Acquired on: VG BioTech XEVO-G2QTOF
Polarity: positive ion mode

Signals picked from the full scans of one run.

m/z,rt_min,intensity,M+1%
592.296,4.48,3.1e2,-
182.985,4.48,2.5e2,-
199.982,4.48,2.0e2,-
181.124,4.48,1.1e2,-
186.955,4.48,3.2e2,-
137.096,4.49,3.0e2,-
409.174,4.49,2.2e2,-
171.144,4.49,1.1e2,-
583.230,4.49,1.6e2,-
147.930,4.50,1.2e2,-
373.211,4.50,2.2e2,-
197.113,4.50,1.2e2,-
578.315,4.50,1.8e2,-
197.118,4.50,1.7e2,-
389.157,4.50,1.2e2,-
594.312,4.51,2.8e2,-
851.282,4.51,1.5e2,-
154.989,4.51,1.3e2,-
169.979,4.51,3.1e2,-
251.128,4.51,2.2e2,-
158.003,4.52,2.1e2,-
740.361,4.52,1.3e2,-
469.155,4.52,2.5e2,-
577.315,4.52,2.0e2,-
119.085,4.53,3.0e2,-
226.602,4.53,1.8e2,-
411.185,4.53,3.1e2,-
89.506,4.53,1.5e2,-
171.993,4.54,2.4e2,-
412.181,4.54,2.0e2,-
109.099,4.54,1.7e2,-
449.102,4.54,1.3e2,-
593.299,4.54,1.9e2,-
109.103,4.54,1.7e2,-
551.231,4.54,1.3e2,-
269.148,4.54,1.1e2,-
405.134,4.58,1.4e2,-
171.139,4.58,1.2e2,-
592.293,4.58,3.4e2,-
195.137,4.58,2.5e2,-
625.298,4.58,1.5e2,-
148.060,4.58,1.4e2,-
147.932,4.58,1.9e2,-
199.990,4.58,1.9e2,-
202.951,4.58,1.8e2,-
153.122,4.58,1.7e2,-
181.122,4.58,1.4e2,-
583.213,4.58,3.5e2,-
184.984,4.58,1.8e2,-
191.141,4.59,3.0e2,-
550.212,4.59,1.2e2,-
624.288,4.59,2.3e2,-
167.068,4.59,1.6e2,-
191.138,4.59,1.5e2,-
610.314,4.60,2.1e2,-
547.199,4.61,1.6e2,-
286.638,4.62,3.0e2,-
130.964,4.62,2.6e2,-
389.155,4.62,1.6e2,-
89.508,4.63,1.1e2,-
236.146,4.63,2.2e2,-
139.114,4.64,1.2e2,-
125.062,4.64,1.2e2,-
119.086,4.64,2.2e2,-
197.118,4.64,1.2e2,-
128.950,4.65,2.7e2,-
423.109,4.65,2.0e2,-
423.103,4.65,1.2e2,-
423.260,4.65,1.1e2,-
112.520,4.65,1.5e2,-
567.232,4.65,1.1e2,-
594.309,4.66,1.8e2,-
609.313,4.66,1.4e2,-
149.930,4.66,1.1e2,-
609.288,4.66,2.6e2,-
153.129,4.66,1.6e2,-
175.146,4.67,3.2e2,-
592.293,4.67,2.8e2,-
181.120,4.67,1.5e2,-
154.991,4.67,2.0e2,-
209.153,4.67,1.4e2,-
158.003,4.67,2.0e2,-
253.146,4.68,2.0e2,-
155.105,4.68,1.2e2,-
111.522,4.68,1.9e2,-
128.953,4.68,1.8e2,-
89.506,4.68,1.4e2,-
592.315,4.68,1.6e2,-
147.930,4.68,1.5e2,-
125.093,4.68,1.3e2,-
179.144,4.69,1.2e2,-
197.155,4.69,1.6e2,-
182.984,4.69,2.6e2,-
153.129,4.69,1.7e2,-
435.160,4.70,3.0e2,-
533.225,4.70,2.5e2,-
236.143,4.70,1.4e2,-
569.237,4.70,1.2e2,-
211.135,4.70,2.5e2,-
534.224,4.70,1.7e2,-
